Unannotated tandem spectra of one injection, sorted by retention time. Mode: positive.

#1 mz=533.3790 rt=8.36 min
123.027  2% / 211.086  3% / 225.057  3% / 225.105  4% / 249.109  5% / 495.272  3% / 495.299  5% / 530.404  3% / 531.358  3% / 531.410  6% / 531.427  6% / 531.495  4% / 531.553  5% / 533.382  100%

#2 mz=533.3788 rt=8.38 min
122.051  2% / 147.078  1% / 225.103  2% / 226.118  2% / 249.084  3% / 249.114  3% / 249.142  2% / 275.122  3% / 465.381  2% / 495.299  2% / 531.369  5% / 531.403  7% / 531.567  5% / 533.381  100%

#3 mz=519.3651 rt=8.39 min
142.980  5% / 182.877  6% / 184.071  5% / 225.107  100% / 226.122  10% / 235.127  5% / 245.177  6% / 251.157  5% / 261.145  27% / 262.155  6% / 263.166  5% / 517.294  8% / 517.383  59% / 519.365  32%

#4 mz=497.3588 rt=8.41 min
205.120  3% / 316.161  3% / 367.325  3% / 439.267  4% / 440.298  3% / 441.295  4% / 494.322  3% / 494.462  3% / 494.543  8% / 495.299  6% / 495.370  9% / 495.534  3% / 495.567  10% / 497.359  100%

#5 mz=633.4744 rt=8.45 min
151.143  33% / 155.110  27% / 179.140  27% / 215.139  40% / 226.938  49% / 245.220  43% / 261.159  27% / 263.224  34% / 293.175  28% / 615.425  31% / 630.516  28% / 630.597  36% / 631.390  43% / 631.447  100%

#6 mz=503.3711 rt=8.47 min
145.089  14% / 159.079  18% / 177.119  19% / 217.078  46% / 218.075  18% / 219.095  64% / 221.111  20% / 249.082  17% / 249.145  60% / 252.847  15% / 500.305  13% / 500.505  17% / 501.380  100% / 501.522  21%

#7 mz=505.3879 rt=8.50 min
137.114  5% / 208.101  5% / 233.117  5% / 249.099  5% / 249.141  10% / 250.153  6% / 349.266  6% / 503.303  8% / 503.331  10% / 503.387  31% / 505.381  100%

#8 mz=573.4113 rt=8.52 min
315.149  5% / 316.159  2% / 317.084  3% / 317.169  100% / 318.170  20% / 319.177  8% / 320.210  5% / 570.437  4% / 570.601  2% / 571.381  7% / 571.467  3% / 571.559  2% / 573.412  23%

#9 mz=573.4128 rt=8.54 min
315.145  3% / 317.170  100% / 318.111  2% / 318.176  20% / 319.177  7% / 570.431  3% / 573.410  16%

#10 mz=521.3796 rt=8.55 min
109.086  9% / 225.072  14% / 225.108  91% / 226.110  10% / 233.116  18% / 234.111  20% / 235.128  55% / 249.144  13% / 253.139  13% / 270.314  14% / 298.348  17% / 518.366  10% / 519.398  45% / 521.383  100%

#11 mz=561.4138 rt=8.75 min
225.103  5% / 234.225  3% / 275.126  24% / 276.129  4% / 277.126  3% / 305.173  3% / 517.401  3% / 541.557  3% / 558.422  6% / 558.540  3% / 559.298  5% / 559.408  15% / 559.527  9% / 561.413  100%

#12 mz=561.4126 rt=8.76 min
109.099  2% / 193.115  2% / 249.105  3% / 275.123  28% / 276.125  5% / 277.135  3% / 281.155  2% / 305.155  2% / 558.400  3% / 559.310  3% / 559.392  13% / 559.431  18% / 559.510  6% / 561.409  100%

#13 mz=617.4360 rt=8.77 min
155.090  3% / 263.194  3% / 319.172  3% / 321.244  5% / 331.154  4% / 333.123  4% / 333.167  23% / 334.169  6% / 335.183  4% / 373.220  3% / 539.999  3% / 615.375  5% / 615.422  15% / 617.438  100%

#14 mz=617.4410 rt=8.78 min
225.112  5% / 321.221  4% / 321.245  4% / 331.153  7% / 333.153  17% / 334.164  4% / 335.186  5% / 357.270  5% / 540.003  12% / 614.473  6% / 614.594  6% / 615.431  26% / 615.465  18% / 617.440  100%

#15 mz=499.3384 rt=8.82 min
154.051  5% / 158.959  6% / 226.952  8% / 243.134  5% / 377.315  4% / 378.310  5% / 435.320  5% / 484.331  5% / 496.403  8% / 497.420  16% / 499.341  100%

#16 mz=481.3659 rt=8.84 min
95.085  2% / 133.150  2% / 135.106  6% / 151.053  3% / 176.001  2% / 176.990  3% / 191.011  2% / 191.104  3% / 257.088  3% / 478.367  5% / 479.366  3% / 479.397  4% / 481.367  100%

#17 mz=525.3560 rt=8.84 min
217.083  4% / 283.254  4% / 296.328  5% / 298.330  5% / 481.371  8% / 482.373  9% / 483.351  5% / 522.421  7% / 522.592  68% / 523.377  4% / 523.431  5% / 523.461  6% / 523.602  37% / 525.353  100%

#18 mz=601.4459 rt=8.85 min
315.153  5% / 317.171  100% / 318.172  17% / 599.425  5% / 601.447  19%

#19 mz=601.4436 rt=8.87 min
315.154  8% / 317.170  100% / 318.174  20% / 319.181  4% / 599.419  3% / 599.455  2% / 601.444  15%

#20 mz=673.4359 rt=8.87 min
147.113  13% / 235.244  10% / 245.225  28% / 263.236  15% / 299.256  28% / 321.239  100% / 322.228  11% / 579.488  12% / 601.480  99% / 602.479  33% / 615.482  11% / 637.454  39% / 670.473  10% / 671.474  25%

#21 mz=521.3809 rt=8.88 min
107.037  15% / 127.113  14% / 140.141  15% / 235.126  15% / 299.041  16% / 327.258  18% / 335.271  18% / 355.282  32% / 481.372  46% / 482.377  37% / 483.345  31% / 499.332  15% / 518.378  48% / 519.395  100%

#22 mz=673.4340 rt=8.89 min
95.080  12% / 147.112  15% / 245.227  16% / 263.234  16% / 299.253  12% / 321.238  100% / 322.244  15% / 579.499  10% / 601.480  68% / 602.488  24% / 615.467  16% / 637.452  22% / 671.489  17% / 673.439  26%

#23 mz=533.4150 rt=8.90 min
219.092  4% / 247.127  4% / 249.144  54% / 250.155  7% / 275.204  4% / 294.265  4% / 363.801  5% / 469.279  4% / 492.375  4% / 530.421  5% / 530.462  5% / 531.325  8% / 531.404  25% / 533.418  100%

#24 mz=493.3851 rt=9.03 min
169.075  2% / 184.884  4% / 223.122  7% / 269.132  29% / 270.106  2% / 381.146  2% / 381.260  98% / 382.179  4% / 382.258  12% / 383.265  4% / 491.340  3% / 491.421  10% / 493.385  100%

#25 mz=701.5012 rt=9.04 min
385.297  12% / 415.206  11% / 417.225  30% / 418.231  15% / 419.242  6% / 499.368  6% / 500.374  6% / 665.532  57% / 666.536  28% / 698.537  7% / 699.416  7% / 699.466  17% / 699.588  5% / 701.501  100%

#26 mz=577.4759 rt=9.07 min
124.927  5% / 261.147  20% / 262.146  20% / 263.146  5% / 290.188  8% / 291.174  8% / 320.243  6% / 321.193  8% / 321.241  36% / 322.252  5% / 574.421  8% / 574.458  8% / 575.455  35% / 577.472  100%

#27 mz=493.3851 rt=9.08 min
223.126  4% / 269.133  38% / 270.137  5% / 381.131  3% / 381.259  85% / 382.260  23% / 383.266  2% / 427.304  5% / 491.362  3% / 491.409  5% / 493.382  100%

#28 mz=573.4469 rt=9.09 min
261.143  100% / 262.107  5% / 262.150  20% / 263.151  8% / 289.183  6% / 315.161  4% / 319.218  5% / 333.237  4% / 554.588  4% / 570.430  6% / 570.589  12% / 571.435  15% / 571.480  14% / 573.443  36%

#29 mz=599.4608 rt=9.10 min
158.961  12% / 226.953  12% / 289.148  10% / 315.156  77% / 316.155  16% / 317.169  100% / 318.167  10% / 319.173  9% / 343.221  45% / 344.221  14% / 411.364  59% / 412.366  24% / 597.454  26% / 599.455  51%

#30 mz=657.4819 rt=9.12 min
339.253  14% / 341.265  24% / 345.193  15% / 373.222  9% / 375.227  9% / 399.216  21% / 401.226  17% / 402.232  8% / 621.504  100% / 622.510  39% / 623.537  10% / 654.484  20% / 655.482  47% / 657.491  86%

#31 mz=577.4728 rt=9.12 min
164.915  12% / 261.146  6% / 262.152  6% / 291.184  12% / 319.226  6% / 321.231  26% / 322.232  6% / 574.426  7% / 574.450  12% / 574.597  5% / 575.337  6% / 575.437  44% / 575.465  46% / 577.473  100%

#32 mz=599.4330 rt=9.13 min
226.947  3% / 289.137  4% / 315.153  100% / 316.158  20% / 317.164  13% / 319.193  5% / 342.199  5% / 343.215  10% / 344.217  5% / 411.359  7% / 412.360  4% / 597.411  3% / 597.471  6% / 599.430  31%

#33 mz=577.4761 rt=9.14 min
173.133  7% / 225.108  8% / 261.150  9% / 270.240  7% / 291.172  14% / 319.176  10% / 319.217  9% / 321.243  18% / 322.239  9% / 574.433  12% / 574.491  11% / 575.372  10% / 575.452  46% / 577.473  100%

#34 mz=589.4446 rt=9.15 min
177.012  5% / 275.122  9% / 291.189  5% / 293.212  5% / 303.131  5% / 305.173  6% / 307.177  5% / 331.210  5% / 586.449  8% / 586.489  9% / 586.632  5% / 587.397  11% / 587.461  23% / 589.447  100%

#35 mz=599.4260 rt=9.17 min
315.156  100% / 316.104  5% / 316.155  22% / 317.168  9% / 319.186  5% / 343.189  6% / 343.226  6% / 344.226  3% / 411.336  4% / 411.363  3% / 445.359  5% / 596.606  4% / 597.448  5% / 599.430  45%

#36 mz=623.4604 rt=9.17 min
211.091  100% / 289.953  9% / 342.206  10% / 393.967  19% / 395.370  20% / 455.984  13% / 477.985  15% / 540.003  38% / 558.021  16% / 621.450  27% / 621.492  19% / 621.817  9% / 621.898  13% / 623.469  45%

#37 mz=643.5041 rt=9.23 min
177.083  73% / 178.080  7% / 193.115  100% / 194.117  11% / 209.140  7% / 337.233  46% / 338.231  16% / 353.268  10% / 359.219  17% / 360.229  10% / 361.237  7% / 497.375  26% / 498.389  10% / 641.472  26%

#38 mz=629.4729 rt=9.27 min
191.024  3% / 315.157  12% / 316.144  3% / 317.168  100% / 318.107  3% / 318.173  23% / 319.179  3% / 345.201  5% / 447.316  3% / 559.365  2% / 626.488  5% / 627.424  11% / 627.465  16% / 629.473  44%

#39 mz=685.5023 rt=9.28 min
343.198  4% / 399.209  8% / 400.206  4% / 401.137  6% / 401.229  100% / 402.149  4% / 402.233  24% / 403.238  6% / 413.324  5% / 429.240  4% / 682.519  4% / 683.405  4% / 683.504  10% / 685.505  45%

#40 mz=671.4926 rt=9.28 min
353.262  11% / 355.274  18% / 361.195  8% / 384.225  8% / 385.226  11% / 387.207  16% / 389.227  12% / 629.366  14% / 635.400  11% / 635.518  100% / 636.527  42% / 669.416  11% / 669.489  29% / 671.502  80%

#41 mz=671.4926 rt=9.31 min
265.171  12% / 333.163  11% / 355.280  32% / 385.217  10% / 387.223  11% / 389.232  17% / 635.519  100% / 636.461  12% / 636.526  31% / 637.520  17% / 668.503  16% / 668.644  10% / 669.467  18% / 671.486  77%

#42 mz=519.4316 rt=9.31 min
158.962  5% / 207.128  6% / 252.265  12% / 264.235  22% / 264.268  100% / 265.272  17% / 282.279  10% / 283.268  10% / 516.336  7% / 516.451  17% / 517.305  7% / 517.373  18% / 517.452  24% / 519.435  99%

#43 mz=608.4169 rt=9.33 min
158.963  3% / 239.087  5% / 336.916  4% / 569.331  4% / 569.377  11% / 573.427  4% / 605.319  4% / 605.450  13% / 605.499  15% / 606.456  6% / 606.490  10% / 606.603  3% / 606.696  4% / 608.418  100%

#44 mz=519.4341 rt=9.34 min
96.073  5% / 96.089  5% / 139.113  5% / 177.161  4% / 249.191  4% / 252.258  13% / 264.265  84% / 265.259  10% / 282.276  9% / 516.343  5% / 516.444  11% / 517.376  6% / 517.434  21% / 519.437  100%

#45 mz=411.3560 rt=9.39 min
95.087  6% / 107.078  13% / 108.045  6% / 124.107  5% / 135.076  6% / 135.105  12% / 137.127  6% / 145.095  10% / 227.150  5% / 229.170  6% / 268.169  6% / 341.285  6% / 393.330  8% / 411.360  100%

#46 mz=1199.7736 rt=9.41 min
226.951  3% / 782.527  4% / 810.581  3% / 1197.764  5% / 1199.769  100%

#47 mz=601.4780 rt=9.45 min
158.960  10% / 181.123  7% / 200.951  7% / 226.943  9% / 261.139  100% / 262.147  14% / 289.185  6% / 379.206  5% / 411.353  9% / 441.402  5% / 598.492  10% / 598.614  12% / 599.473  27% / 601.479  61%

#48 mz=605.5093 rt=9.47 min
145.075  8% / 200.951  18% / 261.092  7% / 261.144  13% / 262.147  24% / 290.158  7% / 319.186  10% / 319.222  11% / 320.190  7% / 321.232  30% / 333.234  13% / 602.482  17% / 603.471  38% / 605.509  100%

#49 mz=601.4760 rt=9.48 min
158.963  10% / 200.953  8% / 226.952  17% / 261.146  100% / 262.150  17% / 264.122  6% / 275.154  7% / 289.163  9% / 317.167  7% / 319.195  7% / 598.513  7% / 598.632  8% / 599.472  45% / 601.480  54%

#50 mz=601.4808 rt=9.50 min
158.964  6% / 197.228  6% / 226.946  8% / 261.142  100% / 262.146  11% / 270.974  6% / 289.183  20% / 291.151  7% / 317.176  9% / 319.179  6% / 319.234  7% / 599.324  8% / 599.459  57% / 599.615  8%

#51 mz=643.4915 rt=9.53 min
301.139  25% / 303.148  14% / 317.170  100% / 318.169  14% / 325.267  17% / 361.230  13% / 575.448  10% / 605.425  9% / 605.507  34% / 606.505  27% / 607.487  9% / 641.417  10% / 641.475  51% / 643.485  48%

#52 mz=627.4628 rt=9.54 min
226.957  9% / 311.287  7% / 315.154  100% / 316.152  26% / 317.171  25% / 329.250  8% / 343.216  25% / 344.202  9% / 345.195  14% / 560.499  18% / 624.630  9% / 625.482  39% / 625.658  7% / 627.460  62%

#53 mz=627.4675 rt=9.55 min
200.952  6% / 216.914  8% / 315.154  100% / 316.156  22% / 317.171  10% / 343.187  16% / 343.221  30% / 345.198  8% / 369.257  6% / 473.391  7% / 625.457  11% / 625.504  24% / 625.641  9% / 627.468  42%

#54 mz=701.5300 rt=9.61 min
158.957  16% / 200.949  10% / 226.910  7% / 226.948  37% / 362.917  8% / 417.259  9% / 643.423  22% / 644.430  8% / 645.435  8% / 663.505  10% / 663.557  14% / 699.455  7% / 699.516  22% / 701.536  100%

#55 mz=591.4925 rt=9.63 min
134.999  7% / 184.888  6% / 200.933  6% / 220.098  6% / 225.105  6% / 249.142  16% / 333.238  17% / 335.247  19% / 453.235  6% / 455.364  13% / 526.428  6% / 588.469  7% / 589.482  72% / 591.488  100%

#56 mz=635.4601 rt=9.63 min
158.958  34% / 161.127  6% / 179.138  5% / 196.097  7% / 225.055  9% / 225.103  12% / 226.949  58% / 249.140  10% / 632.474  12% / 632.551  9% / 633.139  6% / 633.434  26% / 633.497  38% / 635.460  100%

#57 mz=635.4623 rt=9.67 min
158.961  45% / 225.111  12% / 226.871  6% / 226.947  100% / 251.199  6% / 267.125  7% / 349.247  6% / 377.202  10% / 566.458  6% / 632.496  18% / 632.545  16% / 633.461  14% / 633.499  23% / 635.454  45%

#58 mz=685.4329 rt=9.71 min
683.516  2% / 685.432  100%

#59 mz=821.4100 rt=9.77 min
154.128  2% / 343.221  2% / 581.451  4% / 617.434  6% / 685.263  5% / 685.435  100% / 686.381  14% / 686.441  54% / 687.434  7% / 688.454  3% / 703.444  2% / 726.459  4%

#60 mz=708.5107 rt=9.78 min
439.202  22% / 495.263  100% / 496.268  34% / 551.218  11% / 551.328  93% / 552.337  32% / 607.389  64% / 608.392  34% / 609.387  9% / 663.407  23% / 663.450  35% / 664.455  27% / 705.565  14% / 706.588  19%

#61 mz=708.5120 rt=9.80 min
401.239  9% / 439.190  26% / 495.262  100% / 496.265  41% / 551.329  97% / 552.266  11% / 552.331  41% / 607.388  87% / 608.392  21% / 609.415  9% / 663.451  42% / 664.454  30% / 706.527  11% / 706.593  32%

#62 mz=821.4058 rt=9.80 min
158.958  6% / 216.924  4% / 226.951  9% / 325.205  4% / 463.221  6% / 581.464  7% / 617.392  6% / 618.414  4% / 685.193  4% / 685.337  12% / 685.433  100% / 686.435  46% / 687.385  10% / 687.452  16%

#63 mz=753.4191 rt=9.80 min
226.951  7% / 325.211  7% / 495.275  8% / 551.333  6% / 581.390  10% / 581.450  17% / 608.393  6% / 620.445  6% / 685.301  6% / 685.432  100% / 686.444  46% / 687.437  7% / 688.443  6% / 751.555  8%

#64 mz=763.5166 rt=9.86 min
101.066  30% / 102.125  13% / 158.961  11% / 184.071  100% / 185.068  10% / 200.944  6% / 216.926  7% / 226.948  19% / 354.905  6% / 511.403  7% / 694.564  11% / 760.552  10% / 761.577  14% / 763.523  9%

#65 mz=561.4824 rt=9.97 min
135.000  5% / 166.071  4% / 205.078  4% / 218.918  5% / 234.081  4% / 282.253  4% / 323.312  4% / 402.394  4% / 541.546  4% / 559.353  4% / 559.511  66% / 561.481  100%

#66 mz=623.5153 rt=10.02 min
158.963  14% / 226.949  15% / 340.362  7% / 393.972  10% / 413.908  7% / 455.980  7% / 475.989  9% / 477.980  7% / 540.000  26% / 558.002  8% / 620.508  12% / 621.518  6% / 621.887  7% / 623.524  100%

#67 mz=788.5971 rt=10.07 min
158.961  4% / 184.070  100% / 185.074  6% / 216.917  3% / 226.944  5% / 418.250  8% / 419.168  2% / 720.428  2% / 720.609  36% / 721.616  12% / 722.612  4% / 785.562  3% / 785.610  3% / 786.596  3%

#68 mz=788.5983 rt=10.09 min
167.978  3% / 184.018  4% / 184.071  100% / 185.073  6% / 226.949  4% / 418.249  10% / 445.257  3% / 720.616  43% / 721.506  3% / 721.628  19% / 722.618  7% / 785.649  4% / 786.578  3% / 786.627  4%

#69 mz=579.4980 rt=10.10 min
102.053  4% / 136.005  6% / 184.860  4% / 210.109  8% / 211.090  7% / 211.113  6% / 213.068  4% / 505.297  5% / 513.411  11% / 514.432  5% / 576.493  10% / 577.461  8% / 577.528  5% / 579.491  100%

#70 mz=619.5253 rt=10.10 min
219.051  31% / 222.976  22% / 226.951  27% / 283.266  26% / 333.221  32% / 335.249  31% / 393.976  44% / 493.974  26% / 539.991  69% / 558.003  25% / 559.022  26% / 616.539  34% / 617.363  28% / 617.516  100%

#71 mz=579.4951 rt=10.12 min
105.066  5% / 175.026  6% / 210.090  7% / 213.050  5% / 313.046  4% / 318.220  5% / 327.244  4% / 383.263  8% / 513.432  7% / 576.501  8% / 577.469  5% / 577.499  7% / 577.536  7% / 579.495  100%

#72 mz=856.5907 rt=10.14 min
216.921  8% / 226.952  32% / 324.250  6% / 338.267  7% / 418.268  7% / 587.517  7% / 652.547  7% / 720.612  100% / 720.687  6% / 721.514  7% / 721.615  35% / 722.615  9% / 790.547  8% / 854.671  19%

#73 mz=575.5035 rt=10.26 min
109.104  6% / 132.976  5% / 134.089  6% / 134.999  7% / 158.967  11% / 200.940  7% / 251.001  5% / 295.155  6% / 572.507  8% / 573.486  17% / 573.531  12% / 575.500  100%

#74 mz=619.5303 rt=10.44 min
209.081  10% / 219.061  100% / 220.047  18% / 251.132  15% / 288.936  8% / 309.943  10% / 322.223  8% / 539.984  15% / 558.009  26% / 616.512  15% / 617.346  15% / 617.448  74% / 617.543  14% / 619.530  39%

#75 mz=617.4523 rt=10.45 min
135.113  6% / 158.956  4% / 219.058  100% / 220.057  7% / 251.118  5% / 253.118  3% / 280.173  3% / 284.812  3% / 361.268  4% / 452.425  4% / 614.541  5% / 615.511  9% / 615.551  10% / 617.450  53%

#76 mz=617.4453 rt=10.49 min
107.961  4% / 132.057  5% / 201.041  5% / 216.920  9% / 219.057  100% / 220.062  8% / 233.080  17% / 614.503  8% / 615.489  9% / 615.556  12% / 617.441  85%

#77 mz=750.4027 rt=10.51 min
219.060  3% / 617.406  3% / 617.455  5% / 618.447  3% / 679.603  3% / 693.336  3% / 709.380  100% / 710.293  7% / 710.386  56% / 711.381  54% / 712.376  18% / 713.367  3% / 747.627  3% / 750.402  6%

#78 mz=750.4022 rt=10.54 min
616.558  6% / 617.429  3% / 617.466  4% / 617.568  3% / 709.374  100% / 710.379  50% / 711.380  57% / 712.258  3% / 712.379  19% / 713.365  4% / 747.597  3% / 748.626  3% / 748.679  3% / 750.395  7%

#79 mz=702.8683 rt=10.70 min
107.944  3% / 158.960  21% / 170.787  3% / 175.028  4% / 226.949  100% / 227.954  6% / 249.112  3% / 294.936  11% / 337.206  4% / 362.920  10% / 388.352  3% / 430.922  5% / 634.567  3% / 635.548  3%

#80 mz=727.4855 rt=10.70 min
109.098  5% / 226.937  5% / 226.953  6% / 429.425  5% / 659.596  5% / 661.487  5% / 685.311  5% / 685.443  35% / 686.383  5% / 686.457  17% / 687.274  5% / 725.544  7% / 725.609  11% / 727.484  100%

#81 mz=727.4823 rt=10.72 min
158.961  8% / 216.925  4% / 226.948  6% / 243.943  5% / 258.033  5% / 389.203  5% / 389.239  4% / 685.327  8% / 685.445  31% / 686.416  15% / 687.461  6% / 724.587  6% / 725.450  8% / 727.485  100%

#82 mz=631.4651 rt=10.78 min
158.959  13% / 225.110  2% / 226.946  20% / 233.073  100% / 234.076  9% / 574.377  2% / 574.449  8% / 575.469  2% / 628.542  3% / 629.510  4% / 629.562  5% / 629.604  2% / 631.464  59%

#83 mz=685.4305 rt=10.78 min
113.030  7% / 158.967  6% / 211.084  6% / 226.952  10% / 542.455  5% / 617.485  7% / 619.468  8% / 619.547  7% / 631.479  6% / 683.576  11% / 683.645  8% / 685.439  100%

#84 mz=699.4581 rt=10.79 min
158.960  7% / 226.949  26% / 232.980  3% / 233.073  57% / 234.077  7% / 281.137  3% / 294.939  3% / 362.903  2% / 613.496  2% / 631.465  100% / 632.471  43% / 633.472  8% / 697.615  4% / 699.450  2%

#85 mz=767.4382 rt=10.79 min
184.075  4% / 226.909  4% / 226.950  26% / 233.072  54% / 362.911  5% / 631.363  11% / 631.466  100% / 632.393  6% / 632.470  50% / 633.448  5% / 633.485  5% / 699.458  5% / 727.489  8% / 728.471  5%

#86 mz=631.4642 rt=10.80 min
158.960  6% / 226.948  7% / 233.005  2% / 233.073  100% / 234.077  11% / 574.464  2% / 629.513  2% / 631.462  42%

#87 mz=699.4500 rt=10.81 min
158.961  6% / 226.949  31% / 233.075  51% / 234.079  9% / 294.936  3% / 362.898  2% / 362.931  4% / 631.313  6% / 631.461  100% / 632.281  2% / 632.390  8% / 632.455  34% / 633.473  10% / 697.592  4%

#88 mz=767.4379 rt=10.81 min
158.962  3% / 164.010  3% / 226.949  22% / 233.075  32% / 234.083  7% / 294.933  3% / 401.212  3% / 631.463  100% / 632.465  38% / 633.471  10% / 727.483  12% / 728.463  5% / 765.551  3% / 767.438  4%

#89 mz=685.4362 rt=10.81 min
158.962  7% / 167.042  6% / 226.958  6% / 233.077  7% / 280.959  6% / 283.103  6% / 295.900  5% / 359.023  5% / 619.525  9% / 631.447  10% / 682.600  6% / 683.533  9% / 683.600  11% / 685.433  100%

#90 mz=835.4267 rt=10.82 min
146.979  16% / 158.960  11% / 226.951  33% / 233.062  14% / 629.560  10% / 631.468  100% / 632.465  43% / 633.463  15% / 651.517  14% / 652.526  7% / 699.451  9% / 767.447  10% / 768.450  8% / 775.523  8%

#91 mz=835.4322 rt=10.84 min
146.978  21% / 158.965  8% / 184.069  13% / 226.950  49% / 362.927  11% / 430.916  10% / 629.560  13% / 631.465  100% / 632.466  54% / 633.479  8% / 651.552  15% / 767.423  9% / 768.444  8% / 775.530  14%

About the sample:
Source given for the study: animalia
Instrument: maXis
Preparation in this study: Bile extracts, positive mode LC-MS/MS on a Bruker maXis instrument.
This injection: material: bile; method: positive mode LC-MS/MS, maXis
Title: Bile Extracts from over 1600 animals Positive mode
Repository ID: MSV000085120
